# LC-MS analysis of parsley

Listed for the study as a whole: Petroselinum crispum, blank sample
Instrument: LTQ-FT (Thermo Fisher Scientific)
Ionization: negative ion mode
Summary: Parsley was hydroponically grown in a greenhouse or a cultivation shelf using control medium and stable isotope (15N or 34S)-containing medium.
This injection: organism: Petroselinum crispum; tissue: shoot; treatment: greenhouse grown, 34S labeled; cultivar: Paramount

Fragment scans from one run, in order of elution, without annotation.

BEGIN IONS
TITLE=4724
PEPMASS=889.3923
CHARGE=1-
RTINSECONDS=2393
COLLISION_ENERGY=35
389.1342 8
401.4277 7
423.1472 4
432.1805 4
441.3082 10
481.3749 5
487.2830 4
491.4388 5
495.2853 4
503.1878 10
507.3967 13
567.0699 6
595.3688 7
658.4493 11
665.1808 30
693.0643 11
703.4745 9
709.6893 13
711.3489 11
713.3004 34
727.3690 10
744.9732 6
747.2565 11
757.3871 19
771.1889 8
802.3359 5
803.2244 5
810.4164 4
827.2718 4
829.3535 10
844.7198 19
845.3668 100
853.3646 33
859.0281 5
860.5323 4
871.2794 64
END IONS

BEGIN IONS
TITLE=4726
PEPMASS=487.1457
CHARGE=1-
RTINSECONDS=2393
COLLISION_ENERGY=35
157.0237 4
175.0409 10
269.2046 32
325.3066 3
365.3049 2
369.0204 3
381.0537 4
383.1479 100
401.1699 19
425.1931 3
427.2169 31
440.2503 4
442.2359 2
445.2110 7
451.1391 4
468.4112 14
469.2029 31
END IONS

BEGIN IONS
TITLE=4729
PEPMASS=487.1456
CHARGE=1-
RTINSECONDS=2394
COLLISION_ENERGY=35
174.8539 11
251.1721 2
269.0761 12
365.2536 3
369.0521 2
381.3271 5
383.2170 100
399.4174 2
401.1157 13
425.2210 5
427.1359 24
445.1876 5
451.1695 4
468.2704 5
469.2372 26
END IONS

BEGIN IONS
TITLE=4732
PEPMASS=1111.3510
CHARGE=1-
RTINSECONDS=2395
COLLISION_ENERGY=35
648.1528 70
751.3785 100
868.4296 40
END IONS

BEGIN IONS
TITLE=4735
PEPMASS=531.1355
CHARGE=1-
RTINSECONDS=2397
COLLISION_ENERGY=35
413.2076 3
486.5811 2
487.3061 11
488.2549 100
514.2444 4
END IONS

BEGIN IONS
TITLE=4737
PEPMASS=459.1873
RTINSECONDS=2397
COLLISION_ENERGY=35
165.1642 5
327.1954 100
END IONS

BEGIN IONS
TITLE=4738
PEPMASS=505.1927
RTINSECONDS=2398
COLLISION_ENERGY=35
156.8022 19
161.0149 11
167.1668 4
173.1310 14
174.9953 18
179.0093 8
191.1627 9
193.0473 22
235.1878 24
247.2238 4
283.0595 8
294.3493 6
299.1276 6
301.1828 9
325.1385 45
329.1311 8
335.0559 7
337.1673 24
343.3055 20
355.1100 5
361.3860 4
387.4018 7
399.4552 7
401.2039 4
417.2073 4
443.1494 10
445.0872 46
445.7718 6
459.1505 100
461.2597 7
469.3030 5
475.2201 10
477.2472 8
485.5216 4
486.7104 12
487.3241 79
END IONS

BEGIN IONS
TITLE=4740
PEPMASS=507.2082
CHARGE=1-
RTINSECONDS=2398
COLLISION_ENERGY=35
156.9929 6
173.0771 4
173.9873 2
174.9906 9
176.1167 3
315.1987 9
333.3450 3
335.2040 5
337.1574 2
346.2776 3
371.3996 3
372.3208 2
387.9732 2
390.4359 6
446.2686 3
447.3410 10
448.2508 10
462.1581 35
472.3895 11
489.2516 15
490.3148 100
END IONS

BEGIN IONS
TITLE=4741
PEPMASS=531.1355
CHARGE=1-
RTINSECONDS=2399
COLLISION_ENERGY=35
485.9626 3
488.1480 100
513.9863 3
END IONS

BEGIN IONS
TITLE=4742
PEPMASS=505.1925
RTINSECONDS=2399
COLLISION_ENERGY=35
149.1662 4
157.0088 12
161.0254 10
167.1932 3
173.0056 8
175.0382 26
191.0505 4
193.0071 21
217.0969 3
221.0286 3
235.0700 19
257.1112 5
261.1261 9
286.3033 4
300.0172 3
301.0723 9
325.2165 19
329.0810 7
335.0942 8
337.1012 17
343.0927 17
345.1820 3
355.2137 8
361.2108 11
373.1860 5
387.1460 7
417.1753 5
443.0186 4
445.1731 49
459.0941 75
461.1486 9
463.5364 3
469.2538 14
475.1010 5
485.9945 5
487.2585 100
END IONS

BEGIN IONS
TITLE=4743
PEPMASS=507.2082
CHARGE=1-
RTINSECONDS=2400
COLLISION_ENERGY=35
429.3118 2
449.2510 4
463.2243 100
467.1874 5
490.3446 27
491.3602 15
END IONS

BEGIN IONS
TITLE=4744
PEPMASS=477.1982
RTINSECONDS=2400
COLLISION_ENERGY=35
151.0055 2
183.0449 7
233.0772 7
243.1434 2
271.1247 5
273.2187 3
285.1054 7
286.1430 4
293.1464 15
299.0110 6
300.0436 3
314.0475 100
315.1808 33
329.1243 4
345.2315 34
357.1480 23
387.2353 3
388.9901 2
449.0874 3
END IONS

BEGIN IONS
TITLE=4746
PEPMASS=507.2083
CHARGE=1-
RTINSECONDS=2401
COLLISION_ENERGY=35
157.0715 6
173.0590 4
175.0622 11
175.9335 2
192.7818 3
275.2320 2
315.3193 8
333.1959 4
335.1703 4
345.2289 3
346.3426 3
358.3686 3
370.3616 4
389.2373 3
390.2967 5
427.2914 3
428.1880 3
446.3782 3
447.2584 10
448.2891 17
461.3222 2
462.3373 26
464.3293 2
471.2745 3
472.3805 10
489.3212 25
490.3083 100
END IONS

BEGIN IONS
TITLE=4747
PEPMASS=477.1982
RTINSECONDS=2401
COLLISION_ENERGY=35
161.0180 2
183.1122 7
191.0843 4
233.0444 10
271.1102 5
273.1404 2
285.1231 6
286.1480 3
293.1605 14
299.1198 6
300.1552 2
314.0531 100
315.1177 27
329.2219 5
345.2094 37
357.1690 26
387.2686 3
389.2202 3
END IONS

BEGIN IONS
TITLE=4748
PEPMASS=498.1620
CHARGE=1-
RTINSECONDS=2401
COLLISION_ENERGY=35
143.0156 2
156.9978 14
158.0011 2
161.0173 2
173.0711 8
175.0522 14
179.0151 3
191.1160 6
193.1876 2
214.9583 7
306.1773 15
322.1994 71
337.2051 3
362.2644 3
379.2330 2
380.2252 5
390.1483 2
392.2275 10
417.3703 6
418.2859 8
435.4409 5
436.4262 8
437.2002 35
438.1391 58
453.3122 2
454.2862 4
461.2372 17
462.1788 16
479.3393 44
480.2046 100
END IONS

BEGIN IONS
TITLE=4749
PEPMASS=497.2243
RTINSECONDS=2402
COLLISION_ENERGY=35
156.9466 8
160.9689 10
173.0619 2
175.0141 25
277.2211 2
321.2961 58
333.2437 3
335.1419 10
337.0810 3
347.3597 4
361.3135 2
363.2094 3
365.3010 13
379.1036 6
381.1404 4
391.3513 5
411.1154 3
417.3148 15
418.1420 8
419.4236 3
428.1913 3
435.4846 11
436.3247 45
437.3474 62
451.1106 3
452.3090 6
453.1598 7
459.3340 11
460.3158 13
461.2964 57
464.1550 2
467.2869 3
477.0695 6
478.2337 63
479.3421 100
480.2845 2
END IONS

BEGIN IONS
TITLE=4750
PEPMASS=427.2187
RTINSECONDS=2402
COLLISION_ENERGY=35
149.0712 26
237.1442 39
243.1389 21
275.9456 3
281.0303 4
294.2051 3
295.3246 3
302.0050 3
303.1410 4
305.1880 6
306.7297 5
310.9991 3
321.2070 8
325.2695 13
330.2994 2
339.2451 24
347.9678 3
360.1746 4
365.1268 7
366.4509 9
380.2310 11
382.3293 8
383.3089 100
398.1544 3
409.2011 7
END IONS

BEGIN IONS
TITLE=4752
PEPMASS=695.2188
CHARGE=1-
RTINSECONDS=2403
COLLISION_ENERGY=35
279.1902 3
293.2575 2
294.1600 4
297.1828 6
308.3358 4
309.1431 37
312.1980 7
324.1519 30
327.1786 89
337.2325 5
339.1224 100
357.2202 3
650.5464 5
651.1855 15
677.3069 4
END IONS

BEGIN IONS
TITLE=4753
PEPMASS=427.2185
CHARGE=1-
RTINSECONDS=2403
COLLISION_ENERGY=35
125.1228 2
130.9059 4
149.0379 60
162.7971 2
175.0042 4
183.0406 6
194.0152 12
223.1571 5
237.1689 100
243.0304 16
267.1025 7
277.1902 10
281.1849 10
284.1675 6
285.0990 2
287.2501 5
295.2608 30
303.3341 2
321.3315 13
325.1593 37
335.7145 8
337.2329 2
339.1719 37
341.3135 3
365.1804 41
367.1584 7
380.2832 7
381.3658 52
382.3791 21
383.3099 97
384.3808 2
390.2736 5
408.1191 7
409.2071 18
END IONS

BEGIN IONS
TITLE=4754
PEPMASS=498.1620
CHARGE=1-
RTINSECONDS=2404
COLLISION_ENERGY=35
156.9827 17
160.8981 4
173.0196 16
175.0464 15
191.0248 2
215.0483 7
275.2013 3
306.2239 5
321.2158 28
322.1696 72
362.2983 7
365.3857 3
379.2599 4
380.1661 5
392.2569 8
418.1904 7
436.1487 7
437.3033 31
438.2032 44
451.4157 3
454.3689 3
461.3058 16
462.2827 22
479.4766 37
480.2926 100
END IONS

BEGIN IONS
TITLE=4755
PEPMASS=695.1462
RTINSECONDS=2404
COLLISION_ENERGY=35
279.2255 3
281.1204 2
294.2121 4
297.2267 7
309.1756 41
312.2784 5
324.2140 30
327.1489 92
337.2229 3
339.1392 100
357.2383 5
651.0767 20
677.3543 3
END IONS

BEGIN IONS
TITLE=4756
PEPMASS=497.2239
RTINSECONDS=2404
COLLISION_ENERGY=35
156.9574 8
161.0153 27
174.9650 25
293.0085 3
298.1482 3
303.1167 3
316.1426 10
321.2084 100
334.3778 3
335.2493 14
347.1698 4
361.3525 6
365.3298 36
376.4106 3
379.3318 16
392.1326 3
417.3018 20
418.4328 4
419.1023 3
429.4636 3
434.4029 7
435.4690 22
436.2636 34
437.2079 82
450.4269 8
451.2453 7
453.2658 17
455.4995 3
459.2041 9
460.6967 22
461.3147 78
461.9940 3
467.2435 6
477.2405 4
478.2696 30
479.2280 94
END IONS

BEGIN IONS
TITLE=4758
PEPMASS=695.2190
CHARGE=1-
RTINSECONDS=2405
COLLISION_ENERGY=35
263.2053 2
279.1654 2
281.1934 2
294.1827 3
297.1081 6
309.1194 42
312.2573 7
324.2608 28
327.1757 83
337.1785 4
339.1416 100
357.1604 3
651.1738 14
677.2068 3
END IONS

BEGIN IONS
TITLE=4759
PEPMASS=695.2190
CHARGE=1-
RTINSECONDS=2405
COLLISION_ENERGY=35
279.1352 3
294.2351 4
297.1553 5
308.3069 3
309.1945 38
310.1863 7
312.2169 8
313.2908 2
324.1734 27
325.2872 6
327.1780 89
328.1461 15
337.2187 4
339.1114 100
340.2466 19
357.1763 4
677.1800 3
END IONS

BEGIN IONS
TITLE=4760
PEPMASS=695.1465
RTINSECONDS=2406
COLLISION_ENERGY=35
279.1286 4
281.1764 2
294.2186 3
297.1307 7
309.0710 42
312.1563 8
324.2267 28
327.1389 87
337.1484 4
339.1335 100
357.1605 4
650.4082 2
651.2985 10
677.3149 2
END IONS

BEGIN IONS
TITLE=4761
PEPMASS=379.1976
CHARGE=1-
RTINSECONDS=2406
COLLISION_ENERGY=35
199.1638 7
217.1424 98
241.1802 2
343.2443 6
361.2111 100
END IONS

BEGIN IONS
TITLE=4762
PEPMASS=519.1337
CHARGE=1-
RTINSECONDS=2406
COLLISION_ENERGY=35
150.1776 4
168.9817 16
171.1251 8
189.1049 39
195.1275 12
207.1311 5
211.0927 13
212.1120 7
213.1236 40
225.1578 12
249.0604 46
250.1038 5
268.1422 3
269.0180 7
283.0561 4
285.1106 22
293.1935 4
313.1809 13
314.0631 41
315.0822 53
328.1426 4
329.2323 6
339.3176 6
347.2572 4
356.4301 35
357.2425 100
373.0079 4
387.2673 36
418.3342 7
473.2203 5
474.1555 6
475.3085 8
489.9652 5
500.1981 15
501.2540 24
504.2892 12
END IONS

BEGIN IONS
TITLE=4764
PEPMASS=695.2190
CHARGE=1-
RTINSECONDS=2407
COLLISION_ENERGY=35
279.2142 3
294.2122 4
297.1269 6
309.2013 36
310.1781 5
312.1471 8
324.1980 29
325.1761 6
327.2309 88
328.1625 11
337.1285 4
339.1633 100
340.1747 17
357.2214 4
677.2453 2
END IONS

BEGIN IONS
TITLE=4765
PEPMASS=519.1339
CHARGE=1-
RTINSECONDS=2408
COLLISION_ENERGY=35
169.0070 18
171.1762 14
189.1374 72
189.9751 6
194.9594 20
205.0016 4
207.1671 10
211.2015 4
213.0235 79
225.0989 19
232.9841 4
249.1006 57
249.9640 5
251.1884 10
268.3050 5
269.1353 14
285.1281 32
313.0191 10
314.1086 30
315.1614 43
339.2156 4
356.2225 16
357.1429 100
373.3044 12
387.2523 37
398.2571 4
431.1046 4
457.1714 5
459.2228 6
473.1745 10
474.3625 5
475.2523 11
482.9708 7
500.2376 10
501.2795 27
504.0998 16
END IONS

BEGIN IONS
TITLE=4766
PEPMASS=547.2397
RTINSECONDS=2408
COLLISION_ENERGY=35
173.1006 12
175.0681 17
177.1431 3
193.1086 12
215.0632 3
235.1725 5
337.2083 9
362.1583 5
367.0769 3
381.4131 6
385.3851 3
392.1864 2
412.3965 4
415.3028 20
429.2859 50
443.3609 3
447.3676 19
457.1778 3
459.1551 6
461.2539 4
466.1005 6
467.3099 4
474.8694 2
487.1708 49
499.3329 18
501.1574 9
503.2192 77
505.1760 13
509.0910 3
510.2939 3
511.3024 4
515.2286 18
517.1385 5
519.5442 3
527.9771 4
529.2398 100
END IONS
